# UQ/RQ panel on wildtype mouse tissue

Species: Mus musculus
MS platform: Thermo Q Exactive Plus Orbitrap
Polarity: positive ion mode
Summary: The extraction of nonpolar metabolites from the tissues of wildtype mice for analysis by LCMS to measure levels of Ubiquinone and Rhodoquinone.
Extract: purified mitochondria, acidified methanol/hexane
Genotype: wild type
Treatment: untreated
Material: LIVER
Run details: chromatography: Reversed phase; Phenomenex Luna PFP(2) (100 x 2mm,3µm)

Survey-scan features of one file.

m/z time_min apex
648.855 5.04 3.2e4
833.595 5.04 3.1e4
716.537 5.04 2.4e4
735.707 5.04 2.3e4
750.688 5.04 2.2e4
798.487 5.04 2.1e4
850.749 5.04 2.1e4
915.704 5.05 5.2e4
648.405 5.05 3.5e4
730.566 5.05 3.4e4
732.676 5.05 3.2e4
928.743 5.05 2.6e4
925.719 5.05 2.4e4
649.455 5.05 2.4e4
735.696 5.05 1.9e4
907.667 5.06 5.5e4
891.688 5.06 5.1e4
635.465 5.06 3.2e4
658.510 5.06 2.9e4
934.694 5.06 2.9e4
899.742 5.06 2.8e4
855.178 5.06 2.6e4
704.535 5.06 2.5e4
694.706 5.06 2.3e4
834.222 5.06 2.2e4
853.736 5.06 1.7e4
775.586 5.06 1.7e4
677.471 5.06 1.7e4
844.701 5.06 1.6e4
767.529 5.07 2.5e4
836.588 5.07 2.2e4
817.468 5.07 1.8e4
703.403 5.08 3.5e4
817.654 5.08 2.6e4
884.197 5.08 2.6e4
832.739 5.08 2.6e4
872.747 5.08 2.5e4
642.509 5.08 2.4e4
819.605 5.08 2.2e4
617.487 5.08 1.7e4
724.536 5.09 4.6e4
726.548 5.09 3.9e4
908.678 5.09 3.3e4
734.698 5.09 3.0e4
732.546 5.09 2.6e4
790.741 5.09 2.1e4
750.699 5.09 1.8e4
770.655 5.09 1.7e4
719.535 5.09 1.6e4
714.512 5.10 5.8e4
667.673 5.10 4.3e4
775.456 5.10 3.1e4
622.404 5.10 2.9e4
860.681 5.10 2.8e4
926.775 5.10 2.0e4
792.728 5.10 2.0e4
821.749 5.10 1.8e4
757.539 5.10 1.8e4
743.646 5.10 1.7e4
773.457 5.11 5.3e4
945.699 5.11 5.0e4
933.690 5.11 4.2e4
702.545 5.11 4.2e4
927.730 5.11 3.3e4
918.693 5.11 3.2e4
604.808 5.11 2.6e4
604.398 5.11 2.5e4
956.798 5.11 2.4e4
771.662 5.11 2.3e4
858.699 5.11 2.2e4
756.539 5.11 2.2e4
661.589 5.11 2.1e4
772.472 5.11 2.0e4
698.564 5.11 1.8e4
949.683 5.11 1.7e4
916.696 5.12 4.5e4
928.749 5.12 4.2e4
922.743 5.12 4.0e4
871.730 5.12 3.7e4
787.604 5.12 3.2e4
901.703 5.12 2.9e4
902.730 5.12 2.9e4
955.777 5.12 2.0e4
754.663 5.12 2.0e4
913.218 5.12 2.0e4
808.724 5.12 1.9e4
904.769 5.12 1.9e4
800.519 5.13 5.7e4
668.656 5.13 5.2e4
938.760 5.13 4.0e4
614.488 5.13 3.1e4
843.707 5.13 2.4e4
750.711 5.13 2.4e4
836.749 5.13 2.1e4
755.541 5.13 2.1e4
820.746 5.13 2.0e4
852.725 5.13 1.7e4
885.715 5.14 4.8e4
935.694 5.14 4.5e4
914.766 5.14 4.3e4
